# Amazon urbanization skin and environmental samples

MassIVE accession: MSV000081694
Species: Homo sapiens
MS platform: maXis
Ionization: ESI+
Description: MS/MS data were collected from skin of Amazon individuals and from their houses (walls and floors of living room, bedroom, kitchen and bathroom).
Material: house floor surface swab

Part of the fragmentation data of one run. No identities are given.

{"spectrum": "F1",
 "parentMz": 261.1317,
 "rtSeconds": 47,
 "mass": [162.0517, 178.0187, 178.9881, 180.9617, 183.0107, 184.0934, 191.0662, 193.0720, 195.0827, 197.0619, 201.0052, 201.0334, 216.0895, 217.0550, 225.1465, 227.0676, 227.0916, 261.1307],
 "abundance": [145, 150, 152, 180, 159, 241, 187, 164, 145, 147, 147, 147, 154, 150, 157, 154, 154, 999]}

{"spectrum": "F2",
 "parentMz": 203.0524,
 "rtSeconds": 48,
 "mass": [90.0555, 111.0799, 119.0848, 123.0792, 140.0683, 141.0936, 144.0585, 145.0480, 145.1198, 149.0546, 149.0886, 152.0280, 167.0731, 169.0912, 185.1443, 191.1460, 193.0527, 203.0506],
 "abundance": [220, 184, 202, 190, 134, 196, 211, 235, 187, 196, 134, 158, 404, 146, 158, 178, 170, 999]}

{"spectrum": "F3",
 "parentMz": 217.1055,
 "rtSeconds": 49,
 "mass": [99.0795, 101.0602, 102.0921, 123.0814, 135.0761, 141.0889, 144.0847, 147.0349, 153.0199, 154.0446, 171.0590, 173.0826, 181.0928, 183.1030, 189.0573, 196.0585, 199.0520, 217.1057],
 "abundance": [113, 80, 82, 90, 85, 116, 98, 118, 79, 82, 102, 82, 80, 85, 79, 103, 90, 999]}

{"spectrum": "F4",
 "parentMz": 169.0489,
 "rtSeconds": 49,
 "mass": [93.0687, 98.0354, 98.9557, 105.0663, 109.0339, 109.0648, 111.0191, 113.0243, 123.0770, 126.9714, 141.0547, 142.9796, 144.9964, 145.0480, 148.1071, 151.9594, 162.0492, 169.0506],
 "abundance": [214, 155, 143, 157, 139, 139, 139, 171, 164, 162, 237, 125, 189, 203, 157, 125, 146, 999]}

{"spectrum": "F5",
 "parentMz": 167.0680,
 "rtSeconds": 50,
 "mass": [84.9589, 85.0649, 109.0657, 113.9647, 120.0816, 120.1132, 121.1022, 121.9745, 123.0285, 124.0870, 125.0211, 127.0386, 140.0754, 145.0121, 149.0231, 149.9833, 158.0554, 167.0689],
 "abundance": [327, 263, 331, 273, 336, 253, 385, 331, 283, 292, 263, 375, 312, 370, 327, 297, 327, 999]}

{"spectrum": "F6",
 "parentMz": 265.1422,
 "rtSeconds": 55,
 "mass": [95.0856, 125.1300, 133.0872, 138.0404, 145.0432, 147.0517, 167.9994, 168.9826, 177.0609, 185.0496, 187.0815, 209.0868, 209.1138, 225.9695, 239.0364, 249.1129, 251.0478, 265.1408],
 "abundance": [173, 167, 203, 209, 167, 211, 162, 170, 198, 195, 181, 239, 159, 200, 167, 305, 189, 999]}

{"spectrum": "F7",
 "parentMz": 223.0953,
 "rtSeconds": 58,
 "mass": [112.0353, 127.0386, 129.0858, 141.9608, 142.9606, 149.0255, 155.0654, 173.0172, 178.0889, 179.0254, 181.0795, 183.0887, 200.0931, 204.0864, 207.0650, 207.1366, 211.0461, 223.0938],
 "abundance": [205, 194, 198, 377, 231, 212, 220, 272, 205, 231, 216, 201, 209, 294, 235, 227, 205, 999]}

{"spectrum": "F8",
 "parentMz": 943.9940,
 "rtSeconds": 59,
 "mass": [223.0236, 225.0769, 285.9739, 312.3901, 363.9625, 369.1427, 387.0862, 401.4503, 471.9647, 543.0963, 653.1069, 658.0750, 673.1333, 687.7884, 710.3795, 736.7527, 788.4219, 943.9853],
 "abundance": [208, 246, 199, 275, 218, 327, 294, 279, 265, 218, 204, 237, 208, 308, 393, 260, 223, 999]}

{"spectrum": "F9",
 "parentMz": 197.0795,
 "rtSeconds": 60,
 "mass": [94.0705, 95.0468, 108.0356, 114.0984, 125.0565, 137.0596, 143.0080, 145.0455, 151.0380, 155.0232, 163.0579, 167.0396, 167.9787, 179.0200, 179.1034, 185.0414, 189.0654, 197.0802],
 "abundance": [414, 375, 414, 382, 401, 776, 433, 382, 815, 388, 535, 395, 407, 407, 407, 477, 433, 999]}

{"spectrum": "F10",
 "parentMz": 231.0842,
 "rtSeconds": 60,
 "mass": [85.0282, 94.0686, 120.0869, 121.0977, 129.0790, 137.0192, 155.0381, 157.0421, 172.0969, 190.1138, 191.0607, 199.0314, 203.0283, 212.1449, 213.0609, 213.1049, 224.0490, 231.0828],
 "abundance": [167, 183, 157, 190, 247, 167, 315, 183, 312, 225, 180, 231, 167, 225, 170, 212, 209, 999]}

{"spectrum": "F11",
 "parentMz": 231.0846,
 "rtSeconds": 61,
 "mass": [116.0390, 137.0890, 139.0442, 143.0746, 146.0337, 153.0887, 171.1005, 172.0954, 173.0747, 181.1596, 185.0955, 185.1171, 191.0744, 195.1075, 205.0246, 207.1336, 215.0854, 231.0844],
 "abundance": [274, 329, 360, 360, 292, 251, 502, 520, 251, 265, 356, 265, 233, 269, 265, 333, 634, 999]}

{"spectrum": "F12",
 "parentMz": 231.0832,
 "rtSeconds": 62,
 "mass": [127.0811, 128.0421, 131.0801, 143.0033, 152.9879, 153.0543, 157.1194, 160.9981, 167.0242, 172.1010, 173.0774, 185.0631, 187.1024, 197.0842, 199.0736, 213.0813, 222.0153, 231.0829],
 "abundance": [147, 141, 136, 119, 132, 125, 143, 175, 145, 238, 125, 141, 177, 151, 130, 119, 136, 999]}

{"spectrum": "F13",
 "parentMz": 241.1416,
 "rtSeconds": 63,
 "mass": [95.0876, 97.1026, 123.0452, 125.0944, 155.1174, 157.0023, 165.1335, 172.0484, 172.1018, 178.9828, 183.0958, 199.0904, 219.0630, 223.0652, 223.1343, 223.2018, 225.1553, 241.1419],
 "abundance": [400, 394, 421, 568, 363, 310, 379, 368, 347, 384, 999, 389, 447, 337, 852, 426, 326, 841]}

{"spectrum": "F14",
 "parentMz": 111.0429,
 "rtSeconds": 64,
 "mass": [77.9975, 85.0649, 87.0029, 111.0430],
 "abundance": [69, 131, 327, 999]}

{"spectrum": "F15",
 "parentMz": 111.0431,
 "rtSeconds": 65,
 "mass": [77.9957, 87.0034, 88.0221, 93.0342, 97.0361, 99.0102, 111.0433],
 "abundance": [117, 160, 130, 108, 150, 130, 999]}

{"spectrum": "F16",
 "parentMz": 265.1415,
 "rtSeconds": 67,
 "mass": [97.0615, 131.0379, 134.0292, 177.0942, 178.9776, 185.0821, 185.1335, 189.0847, 192.0569, 201.0279, 217.0844, 226.0443, 227.0228, 231.1359, 248.1333, 253.0679, 256.1703, 265.1427],
 "abundance": [222, 252, 229, 240, 237, 218, 218, 255, 233, 226, 222, 296, 237, 292, 233, 229, 359, 999]}

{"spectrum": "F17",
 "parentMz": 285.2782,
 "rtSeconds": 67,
 "mass": [85.1006, 97.1027, 111.1155, 113.1333, 114.0879, 123.1145, 129.0565, 133.0987, 137.0961, 139.0365, 139.0795, 143.1223, 145.0504, 201.1970, 210.9653, 251.2054, 257.0174, 285.2747],
 "abundance": [410, 320, 562, 369, 410, 274, 288, 248, 320, 315, 292, 248, 301, 301, 266, 288, 257, 999]}

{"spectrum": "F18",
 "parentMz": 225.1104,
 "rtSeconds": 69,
 "mass": [93.0649, 99.0815, 119.0892, 125.0967, 127.0767, 145.9642, 162.1303, 167.0732, 176.0218, 184.0936, 185.0822, 191.0609, 194.0928, 207.1360, 209.1596, 211.1300, 222.0362, 225.1095],
 "abundance": [185, 188, 182, 185, 302, 176, 174, 233, 206, 203, 174, 174, 182, 174, 221, 191, 200, 999]}

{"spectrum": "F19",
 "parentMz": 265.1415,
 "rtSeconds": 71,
 "mass": [110.9731, 115.0710, 127.0387, 128.0782, 144.0967, 161.0184, 167.1066, 169.0110, 172.0981, 180.0858, 184.0424, 189.1203, 207.1041, 221.0359, 233.0623, 244.0542, 249.1566, 265.1422],
 "abundance": [148, 158, 141, 145, 141, 178, 180, 158, 141, 254, 148, 145, 155, 136, 148, 227, 143, 999]}

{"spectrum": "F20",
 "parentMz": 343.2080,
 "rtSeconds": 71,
 "mass": [118.0480, 143.1057, 154.0990, 157.0825, 167.1066, 170.9863, 180.0911, 183.0593, 183.0991, 194.9801, 209.1530, 213.1192, 223.1366, 237.9834, 279.1370, 317.0704, 327.0562, 341.2659],
 "abundance": [88, 66, 77, 74, 80, 106, 68, 202, 999, 83, 94, 73, 79, 66, 88, 70, 79, 110]}

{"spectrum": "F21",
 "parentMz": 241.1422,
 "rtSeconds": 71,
 "mass": [95.0857, 107.0605, 127.0712, 129.0498, 135.0138, 155.1051, 163.1063, 165.0468, 165.0927, 168.0691, 181.0852, 183.0700, 207.1386, 220.0795, 224.1390, 225.1069, 229.1726, 241.1418],
 "abundance": [362, 346, 356, 330, 330, 324, 448, 400, 313, 313, 335, 367, 545, 324, 313, 302, 297, 999]}

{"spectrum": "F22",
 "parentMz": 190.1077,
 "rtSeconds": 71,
 "mass": [105.9792, 106.9433, 121.9702, 125.0945, 128.0377, 133.0996, 139.0256, 144.1373, 145.1032, 149.9625, 155.0738, 166.9833, 167.9790, 171.0652, 173.1037, 179.0575, 181.2027, 190.1046],
 "abundance": [402, 435, 435, 441, 409, 389, 422, 908, 383, 578, 571, 500, 525, 383, 396, 500, 460, 999]}

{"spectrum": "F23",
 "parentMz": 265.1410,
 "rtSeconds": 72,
 "mass": [95.0856, 99.0419, 111.0422, 115.0752, 146.9866, 153.0912, 173.0486, 203.1503, 207.0307, 218.8042, 222.0835, 225.9994, 243.0519, 248.1392, 254.9816, 257.1194, 263.0796, 265.1429],
 "abundance": [225, 244, 282, 229, 233, 252, 233, 233, 271, 240, 229, 294, 278, 233, 244, 236, 244, 999]}

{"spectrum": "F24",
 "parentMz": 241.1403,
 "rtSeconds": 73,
 "mass": [99.0439, 99.0834, 105.0704, 114.0942, 121.0715, 123.0439, 159.0968, 173.0983, 181.0515, 181.1009, 183.0986, 193.0831, 195.0966, 204.0268, 207.1051, 222.1072, 223.1685, 233.1016],
 "abundance": [414, 345, 324, 314, 345, 563, 345, 515, 383, 574, 999, 409, 319, 388, 340, 314, 372, 319]}

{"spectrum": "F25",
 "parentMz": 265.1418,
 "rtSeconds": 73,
 "mass": [83.0853, 95.0857, 137.0728, 159.1018, 165.0876, 181.0956, 189.1120, 191.0718, 203.0634, 207.0651, 212.1479, 219.0660, 222.9821, 225.1276, 243.0520, 249.1501, 255.1023, 265.1424],
 "abundance": [168, 197, 245, 183, 168, 195, 177, 192, 200, 209, 233, 192, 171, 174, 189, 274, 186, 999]}

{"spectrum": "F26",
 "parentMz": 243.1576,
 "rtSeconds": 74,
 "mass": [103.0747, 143.1056, 151.0735, 155.0718, 167.1117, 179.0414, 180.0404, 183.0609, 183.0961, 183.1722, 191.1350, 192.1368, 194.0096, 201.9761, 202.0722, 207.1381, 211.0692, 218.0697],
 "abundance": [562, 583, 520, 874, 541, 853, 593, 531, 999, 603, 541, 552, 718, 708, 552, 780, 770, 520]}

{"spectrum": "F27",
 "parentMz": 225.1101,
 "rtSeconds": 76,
 "mass": [95.0527, 109.1024, 114.0900, 123.0792, 125.0588, 125.0900, 137.1008, 141.9586, 144.9619, 153.9855, 162.0746, 167.0708, 178.0559, 184.0719, 191.1515, 203.0965, 206.1221, 225.1081],
 "abundance": [230, 230, 250, 274, 285, 234, 258, 234, 270, 262, 262, 242, 242, 254, 281, 301, 258, 999]}

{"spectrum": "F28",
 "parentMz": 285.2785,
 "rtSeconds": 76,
 "mass": [87.0456, 103.0768, 136.9216, 149.0401, 153.0504, 169.0524, 173.1664, 181.0849, 183.1426, 199.0708, 205.1187, 207.1309, 221.0774, 228.1054, 248.2586, 252.0695, 259.0452, 285.2821],
 "abundance": [548, 681, 610, 575, 813, 654, 610, 530, 637, 601, 557, 539, 530, 530, 805, 751, 557, 999]}

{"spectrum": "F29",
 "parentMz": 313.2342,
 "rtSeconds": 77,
 "mass": [125.0922, 139.0748, 147.0735, 157.0876, 170.0646, 183.0323, 183.0961, 189.0054, 209.0753, 210.1287, 237.1560, 251.2107, 253.2545, 257.0716, 273.0096, 276.2349, 295.1573, 313.2341],
 "abundance": [212, 202, 284, 317, 264, 310, 392, 229, 199, 258, 202, 196, 199, 186, 183, 193, 199, 999]}

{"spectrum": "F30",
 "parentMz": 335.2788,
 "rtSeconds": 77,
 "mass": [89.0622, 127.0431, 149.0644, 151.0980, 171.0947, 175.0393, 195.1244, 205.0445, 215.0680, 220.1207, 225.0113, 239.0180, 289.0584, 291.0764, 300.0822, 333.1639, 333.2183, 335.2771],
 "abundance": [762, 649, 824, 752, 659, 773, 999, 679, 741, 762, 721, 731, 659, 679, 659, 906, 741, 669]}

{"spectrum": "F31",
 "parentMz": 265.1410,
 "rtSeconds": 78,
 "mass": [100.0793, 123.0858, 147.1192, 149.0304, 151.0760, 151.1297, 163.1113, 168.0355, 175.0682, 183.0941, 189.0970, 192.0375, 209.1210, 223.1078, 226.0383, 237.1131, 245.0240, 265.1425],
 "abundance": [594, 603, 933, 669, 594, 575, 678, 622, 688, 650, 716, 631, 622, 942, 622, 622, 725, 999]}

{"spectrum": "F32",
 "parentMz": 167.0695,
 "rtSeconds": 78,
 "mass": [84.9622, 123.0417, 123.0812, 123.1145, 124.1002, 126.0903, 127.0498, 139.9765, 142.9703, 143.9906, 145.0600, 149.0231, 149.0597, 149.1129, 151.0271, 152.0501, 155.1025, 167.0702],
 "abundance": [476, 467, 504, 541, 513, 642, 651, 504, 568, 458, 651, 522, 476, 633, 586, 614, 440, 999]}

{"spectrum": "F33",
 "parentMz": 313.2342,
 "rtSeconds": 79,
 "mass": [107.0482, 133.0643, 139.0772, 157.0846, 181.0838, 183.1003, 186.9802, 192.1864, 198.1156, 199.0983, 211.1329, 224.0611, 243.1140, 268.0071, 275.2084, 293.2051, 295.1417, 313.2353],
 "abundance": [198, 215, 195, 380, 202, 530, 209, 284, 205, 370, 195, 253, 226, 209, 270, 274, 240, 999]}

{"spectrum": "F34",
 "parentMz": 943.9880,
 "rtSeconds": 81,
 "mass": [157.0872, 229.0703, 241.0602, 268.0526, 443.0532, 447.1047, 465.0886, 471.5375, 483.9823, 496.5183, 507.0233, 534.3665, 591.0473, 626.7912, 743.1127, 750.8608, 765.0967, 943.9914],
 "abundance": [187, 195, 179, 248, 284, 215, 203, 199, 187, 223, 203, 203, 183, 187, 223, 235, 215, 999]}

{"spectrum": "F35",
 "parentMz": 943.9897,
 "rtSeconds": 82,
 "mass": [187.1215, 291.0933, 305.0827, 321.1472, 379.0012, 395.9605, 402.0681, 403.0732, 416.9486, 430.9679, 462.9900, 466.4699, 517.9321, 639.5923, 668.1037, 865.0027, 923.2095, 943.9828],
 "abundance": [178, 178, 154, 224, 136, 217, 161, 143, 192, 196, 185, 178, 203, 168, 182, 150, 161, 999]}

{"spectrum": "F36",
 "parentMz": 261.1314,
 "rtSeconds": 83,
 "mass": [105.0215, 107.0687, 114.0942, 127.0386, 143.1048, 145.1199, 167.0834, 167.1119, 168.0433, 183.0996, 185.0880, 191.1488, 208.1422, 225.1589, 233.0440, 238.0048, 243.0241, 261.1317],
 "abundance": [191, 185, 218, 224, 300, 203, 209, 197, 236, 185, 218, 254, 185, 218, 185, 215, 200, 999]}

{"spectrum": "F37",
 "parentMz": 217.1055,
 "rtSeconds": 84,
 "mass": [95.0895, 101.0922, 125.1033, 157.0934, 159.1194, 163.0580, 165.0896, 173.0827, 181.0608, 183.1033, 185.1254, 194.9462, 195.0689, 198.1267, 199.1004, 200.1016, 201.1153, 217.1041],
 "abundance": [648, 488, 472, 623, 544, 608, 472, 544, 560, 855, 503, 567, 488, 440, 503, 416, 424, 999]}

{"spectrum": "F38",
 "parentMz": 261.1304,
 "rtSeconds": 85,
 "mass": [101.0602, 139.9765, 143.1065, 152.0599, 157.0771, 167.1065, 169.0731, 171.1006, 172.0771, 192.9643, 198.1266, 215.0854, 221.0507, 222.0242, 230.0732, 242.0488, 245.0670, 261.1319],
 "abundance": [174, 139, 189, 137, 119, 141, 126, 204, 167, 137, 122, 119, 113, 148, 148, 126, 191, 999]}

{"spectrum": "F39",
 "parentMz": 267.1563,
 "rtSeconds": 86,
 "mass": [85.1010, 90.0027, 94.0648, 99.0455, 163.0859, 185.0820, 192.0871, 197.1317, 202.0438, 206.0650, 209.0937, 211.0837, 228.1473, 235.1396, 244.0198, 246.1642, 250.0717, 267.1561],
 "abundance": [242, 155, 135, 139, 143, 151, 167, 139, 137, 167, 210, 125, 131, 135, 133, 149, 135, 999]}

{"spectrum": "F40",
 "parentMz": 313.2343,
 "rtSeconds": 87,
 "mass": [109.1037, 121.0715, 121.1065, 131.0493, 133.1009, 169.0498, 183.0645, 183.0994, 185.0496, 191.0580, 202.0692, 206.1163, 210.0970, 227.1335, 262.1259, 277.1740, 279.1700, 313.2360],
 "abundance": [187, 159, 209, 174, 161, 166, 154, 250, 166, 156, 179, 159, 154, 159, 172, 164, 159, 999]}

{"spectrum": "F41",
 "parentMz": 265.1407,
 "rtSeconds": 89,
 "mass": [95.0876, 136.0735, 141.1645, 142.0564, 149.1347, 159.0817, 161.0562, 161.0965, 162.0846, 181.0620, 191.0195, 194.0871, 199.0792, 209.1184, 243.1139, 249.1563, 263.1279, 265.1376],
 "abundance": [277, 629, 370, 290, 424, 294, 334, 277, 285, 339, 433, 303, 308, 321, 285, 281, 285, 999]}

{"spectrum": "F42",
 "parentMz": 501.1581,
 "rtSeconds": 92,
 "mass": [97.0654, 194.0178, 208.1363, 218.0637, 219.1719, 241.9219, 299.1346, 299.1541, 303.0822, 311.1018, 321.1755, 331.0913, 339.1376, 343.1501, 372.1777, 386.1596, 482.7275, 501.1586],
 "abundance": [239, 210, 203, 246, 214, 271, 210, 214, 239, 250, 207, 271, 207, 310, 296, 203, 239, 999]}

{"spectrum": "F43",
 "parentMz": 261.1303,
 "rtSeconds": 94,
 "mass": [101.0222, 114.0517, 125.0960, 127.0789, 143.1052, 144.9929, 153.0199, 163.0275, 173.1245, 185.0469, 194.9772, 197.1178, 201.0335, 207.1509, 209.1529, 230.1546, 239.0456, 261.1318],
 "abundance": [110, 105, 124, 117, 136, 94, 161, 105, 96, 94, 94, 101, 108, 105, 115, 156, 132, 999]}

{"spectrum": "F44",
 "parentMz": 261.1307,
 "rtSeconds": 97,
 "mass": [97.1007, 109.0692, 134.0591, 143.1025, 165.0927, 167.0731, 171.0824, 172.0850, 175.0945, 180.0777, 183.0995, 186.1302, 199.0512, 219.9555, 227.0377, 233.0427, 251.1613, 261.1311],
 "abundance": [73, 60, 85, 70, 60, 105, 117, 58, 60, 72, 69, 82, 71, 82, 59, 93, 60, 999]}

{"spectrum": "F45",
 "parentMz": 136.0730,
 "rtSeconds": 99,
 "mass": [81.0681, 89.0565, 105.0316, 109.0678, 114.9665, 136.0729],
 "abundance": [240, 236, 216, 287, 169, 999]}

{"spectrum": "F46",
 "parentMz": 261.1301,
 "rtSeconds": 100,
 "mass": [118.0479, 122.9601, 141.0535, 143.1089, 149.0959, 162.0796, 165.1284, 180.0888, 186.1204, 188.0882, 193.0888, 194.0484, 196.0113, 201.9974, 209.1510, 245.0801, 245.1356, 261.1322],
 "abundance": [116, 132, 106, 148, 136, 124, 132, 134, 120, 223, 120, 124, 114, 114, 136, 116, 122, 999]}

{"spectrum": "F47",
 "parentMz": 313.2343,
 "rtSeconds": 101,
 "mass": [96.0905, 109.1087, 111.0401, 125.0611, 137.0961, 157.0821, 183.0983, 189.1312, 207.0193, 214.1448, 223.1187, 234.1226, 242.9993, 251.1802, 277.1973, 279.1478, 293.2137, 313.2378],
 "abundance": [190, 184, 214, 211, 208, 196, 226, 196, 193, 193, 211, 235, 190, 208, 180, 193, 235, 999]}

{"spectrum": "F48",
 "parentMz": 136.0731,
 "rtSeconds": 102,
 "mass": [89.0585, 119.0522, 124.9899, 133.8796, 136.0733],
 "abundance": [130, 169, 104, 36, 999]}

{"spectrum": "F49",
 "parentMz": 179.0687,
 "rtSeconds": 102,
 "mass": [98.9766, 100.0316, 107.0851, 119.0500, 121.0278, 125.0988, 131.0356, 137.0582, 141.9592, 143.1072, 146.0385, 148.0490, 161.0647, 163.1113, 165.0160, 167.0808, 171.0786, 179.0701],
 "abundance": [248, 389, 561, 297, 335, 389, 313, 637, 281, 567, 292, 259, 351, 432, 340, 259, 292, 999]}

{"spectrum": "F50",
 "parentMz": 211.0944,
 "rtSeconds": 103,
 "mass": [96.0866, 109.1107, 113.1321, 125.0610, 151.0389, 165.1692, 166.0826, 166.9856, 175.1102, 184.1689, 187.0262, 187.1268, 193.0111, 193.1215, 193.1492, 195.1133, 199.0651, 211.0926],
 "abundance": [453, 411, 397, 446, 432, 489, 411, 390, 446, 397, 482, 489, 404, 439, 383, 559, 397, 999]}

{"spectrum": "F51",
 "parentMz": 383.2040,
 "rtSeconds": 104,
 "mass": [95.0507, 114.0941, 165.0108, 165.0823, 170.0800, 183.0985, 184.1042, 209.0741, 212.0377, 213.0754, 223.0942, 225.1095, 226.1124, 237.0089, 259.0642, 298.1634, 327.1385, 381.1985],
 "abundance": [185, 185, 191, 280, 197, 314, 437, 197, 183, 185, 999, 491, 303, 191, 183, 177, 177, 185]}

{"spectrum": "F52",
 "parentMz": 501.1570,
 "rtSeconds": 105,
 "mass": [167.0653, 188.1344, 197.0674, 199.0667, 214.1126, 216.0632, 219.0100, 235.0904, 241.1340, 272.0707, 285.1003, 285.1339, 287.0540, 299.1460, 310.0786, 346.1071, 432.1281, 501.1599],
 "abundance": [210, 180, 191, 180, 202, 182, 185, 171, 188, 177, 182, 194, 225, 196, 191, 174, 236, 999]}

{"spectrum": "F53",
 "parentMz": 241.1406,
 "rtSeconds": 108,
 "mass": [81.0716, 85.1015, 113.0602, 125.1010, 139.0747, 147.0517, 149.0376, 153.0912, 155.0715, 165.0895, 182.0936, 183.0970, 187.1132, 189.1276, 209.0320, 223.0957, 230.0701, 241.1366],
 "abundance": [450, 410, 443, 463, 377, 397, 410, 384, 443, 397, 569, 423, 397, 390, 410, 476, 423, 999]}

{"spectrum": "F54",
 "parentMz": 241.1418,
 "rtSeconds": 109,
 "mass": [96.0573, 99.0438, 121.1021, 141.0939, 145.9616, 151.1199, 163.0427, 163.1061, 165.0542, 165.0961, 183.0348, 183.1078, 205.0331, 209.0924, 223.1304, 223.1660, 225.0721, 241.1407],
 "abundance": [418, 949, 617, 482, 524, 425, 432, 439, 496, 446, 425, 694, 496, 418, 772, 751, 411, 999]}

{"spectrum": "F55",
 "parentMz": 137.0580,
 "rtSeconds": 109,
 "mass": [79.0155, 119.0847, 120.0434, 129.9749, 137.0564],
 "abundance": [396, 390, 219, 207, 999]}

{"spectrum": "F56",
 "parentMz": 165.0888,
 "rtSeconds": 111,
 "mass": [101.0242, 119.0868, 121.1034, 123.0768, 124.9765, 127.0564, 140.9825, 142.9747, 143.0436, 143.9963, 147.0781, 149.0278, 149.0594, 153.0886, 153.9927, 154.0643],
 "abundance": [874, 562, 612, 624, 999, 886, 424, 549, 686, 424, 549, 637, 437, 649, 512, 837]}

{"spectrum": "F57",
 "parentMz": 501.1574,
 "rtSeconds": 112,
 "mass": [97.0242, 119.0825, 181.0552, 199.0642, 202.0606, 215.0612, 235.0450, 237.0486, 241.0536, 245.0673, 283.1466, 290.0255, 298.8125, 344.1385, 353.0764, 378.0918, 401.2349, 501.1569],
 "abundance": [237, 279, 266, 299, 279, 446, 237, 246, 225, 262, 250, 266, 225, 246, 246, 233, 237, 999]}

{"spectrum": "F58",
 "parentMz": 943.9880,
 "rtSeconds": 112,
 "mass": [139.0325, 163.0782, 197.0478, 197.0674, 318.1186, 329.0865, 353.1212, 419.9901, 484.5110, 552.9621, 554.9273, 582.1198, 607.1671, 656.1429, 657.1160, 698.0762, 721.0637, 943.9903],
 "abundance": [422, 514, 415, 373, 331, 401, 338, 345, 310, 324, 394, 345, 317, 317, 500, 338, 408, 999]}

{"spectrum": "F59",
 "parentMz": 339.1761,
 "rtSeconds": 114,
 "mass": [133.0894, 143.0532, 181.0833, 182.0920, 183.0989, 206.0970, 208.9861, 214.0196, 221.0950, 251.0320, 259.9674, 267.0963, 268.9123, 269.0167, 276.1125, 291.2322, 321.9705, 327.0342],
 "abundance": [141, 129, 999, 157, 407, 121, 110, 116, 194, 137, 131, 118, 125, 118, 114, 114, 118, 114]}

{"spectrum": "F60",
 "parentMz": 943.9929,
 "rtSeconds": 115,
 "mass": [350.0870, 388.0605, 390.3314, 434.0229, 455.1649, 463.1137, 479.0088, 519.0907, 551.6869, 583.0797, 652.0605, 678.0523, 736.0350, 784.2016, 798.5801, 806.9333, 903.9327, 943.9930],
 "abundance": [321, 226, 237, 231, 221, 237, 315, 273, 221, 258, 237, 231, 252, 268, 237, 263, 226, 999]}

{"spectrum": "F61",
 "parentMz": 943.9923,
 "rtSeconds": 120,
 "mass": [217.9844, 229.0641, 347.1398, 367.0791, 372.8607, 372.9682, 384.0997, 409.0902, 413.1372, 455.9330, 475.5257, 529.9725, 542.1699, 555.0494, 709.6588, 762.9584, 795.2578, 943.9847],
 "abundance": [186, 256, 166, 253, 186, 189, 183, 170, 157, 154, 202, 243, 176, 189, 154, 154, 150, 999]}

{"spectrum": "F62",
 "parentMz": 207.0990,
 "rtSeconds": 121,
 "mass": [79.0544, 85.0318, 93.0744, 114.0347, 117.0369, 122.0469, 135.0830, 149.0934, 159.0741, 164.9878, 173.0773, 181.0579, 189.0517, 191.0777, 191.1101, 191.1380, 192.0374, 199.0735],
 "abundance": [542, 616, 670, 829, 542, 670, 903, 999, 553, 627, 701, 553, 553, 616, 882, 585, 616, 627]}

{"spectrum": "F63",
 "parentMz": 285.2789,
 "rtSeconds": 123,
 "mass": [109.0961, 123.0802, 125.1343, 131.1038, 132.1142, 141.0557, 161.1292, 199.0090, 204.9705, 215.2078, 229.2145, 231.1297, 232.1312, 239.1623, 249.1519, 263.0246, 278.8843, 285.2756],
 "abundance": [421, 476, 445, 437, 453, 429, 539, 437, 421, 445, 390, 398, 515, 492, 539, 429, 468, 999]}

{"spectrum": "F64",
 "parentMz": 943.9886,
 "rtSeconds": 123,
 "mass": [300.9470, 309.7566, 422.1441, 436.0547, 484.2048, 495.0437, 540.1026, 567.3646, 572.6520, 640.1600, 645.1948, 689.5356, 698.5228, 712.0703, 756.9736, 768.0405, 798.5855, 943.9850],
 "abundance": [273, 264, 224, 220, 224, 216, 211, 233, 365, 207, 273, 211, 251, 238, 224, 216, 211, 999]}

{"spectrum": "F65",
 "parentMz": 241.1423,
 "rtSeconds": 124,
 "mass": [87.0455, 99.0438, 99.0834, 111.0819, 116.0668, 123.0796, 133.0252, 141.0180, 144.9600, 177.1417, 181.0837, 181.1233, 183.0982, 195.0326, 196.0111, 218.0460, 223.1292, 230.0821],
 "abundance": [554, 636, 809, 590, 581, 545, 536, 609, 645, 536, 781, 563, 999, 536, 627, 563, 772, 545]}

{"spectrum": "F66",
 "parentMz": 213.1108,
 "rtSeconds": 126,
 "mass": [93.0706, 101.9977, 128.0511, 137.0961, 143.9964, 155.1108, 163.0757, 164.0724, 167.0711, 170.0490, 170.1294, 172.0441, 180.0216, 182.0867, 185.0306, 195.1070, 202.0834, 209.0436],
 "abundance": [663, 600, 705, 620, 610, 800, 705, 705, 579, 620, 800, 652, 579, 800, 716, 999, 684, 631]}

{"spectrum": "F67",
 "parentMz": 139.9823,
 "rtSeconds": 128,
 "mass": [79.0509, 83.0508, 91.0260, 95.0876, 97.0633, 97.9646, 97.9902, 98.9570, 111.0771, 113.0962, 113.9689, 116.9671, 118.0457, 120.9731, 122.0228, 123.0417, 123.0802, 139.9823],
 "abundance": [294, 305, 363, 283, 748, 406, 609, 353, 353, 673, 363, 999, 320, 299, 534, 299, 363, 940]}

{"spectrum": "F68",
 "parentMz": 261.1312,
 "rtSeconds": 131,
 "mass": [83.0490, 87.0418, 95.0507, 99.0799, 109.0629, 114.0878, 160.1013, 166.0621, 171.0329, 183.0268, 188.9725, 215.0737, 220.9856, 221.0743, 222.0775, 227.1694, 247.0570, 261.1305],
 "abundance": [66, 68, 67, 80, 66, 70, 63, 75, 74, 63, 64, 84, 72, 78, 64, 72, 73, 999]}

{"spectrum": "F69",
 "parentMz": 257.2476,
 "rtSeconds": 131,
 "mass": [83.0472, 89.0582, 107.0892, 125.0943, 137.1007, 171.9650, 179.0652, 181.0419, 181.0939, 195.1409, 197.0758, 199.0959, 221.1896, 226.1039, 239.1464, 239.1808, 240.1513, 257.2452],
 "abundance": [389, 351, 462, 407, 438, 370, 382, 364, 426, 469, 401, 395, 462, 370, 647, 413, 709, 999]}

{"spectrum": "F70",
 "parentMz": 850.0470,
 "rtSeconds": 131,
 "mass": [139.0372, 224.9128, 247.9327, 346.9286, 359.9381, 409.0696, 575.1953, 583.9695, 642.0729, 650.5384, 678.0161, 679.1553, 686.1363, 693.6293, 720.6797, 808.0003, 809.0087, 850.0450],
 "abundance": [325, 400, 325, 319, 362, 312, 312, 325, 406, 362, 325, 475, 331, 437, 312, 999, 593, 731]}

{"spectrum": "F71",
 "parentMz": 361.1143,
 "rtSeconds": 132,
 "mass": [123.0449, 140.0446, 155.0716, 157.0197, 163.0782, 165.0542, 184.0152, 199.0586, 209.0752, 238.0261, 247.0758, 257.0140, 265.0824, 267.0638, 299.0601, 317.2046, 323.1165, 342.1904],
 "abundance": [609, 810, 650, 390, 355, 384, 438, 999, 372, 355, 402, 360, 396, 384, 378, 349, 360, 408]}

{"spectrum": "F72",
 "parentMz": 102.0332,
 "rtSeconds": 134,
 "mass": [79.0175, 84.9567, 88.0226, 97.0262],
 "abundance": [924, 340, 843, 999]}

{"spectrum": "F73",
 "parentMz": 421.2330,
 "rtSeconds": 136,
 "mass": [177.1206, 183.0725, 183.1033, 187.0263, 191.0882, 209.0851, 213.1102, 215.0329, 221.0889, 223.1015, 251.1256, 265.1051, 279.1999, 291.0830, 321.9919, 358.1489, 397.1360, 421.2292],
 "abundance": [739, 539, 599, 721, 825, 660, 539, 530, 573, 617, 608, 652, 573, 999, 539, 625, 565, 860]}

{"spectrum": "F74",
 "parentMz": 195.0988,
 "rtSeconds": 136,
 "mass": [89.0583, 99.0826, 105.0418, 108.9757, 125.0587, 133.0848, 135.0506, 136.0459, 142.0444, 151.0420, 152.0818, 155.0653, 160.1013, 169.1376, 172.0979, 176.0638, 177.0537, 195.0994],
 "abundance": [290, 376, 333, 265, 290, 290, 294, 227, 256, 294, 261, 275, 232, 261, 251, 314, 294, 999]}
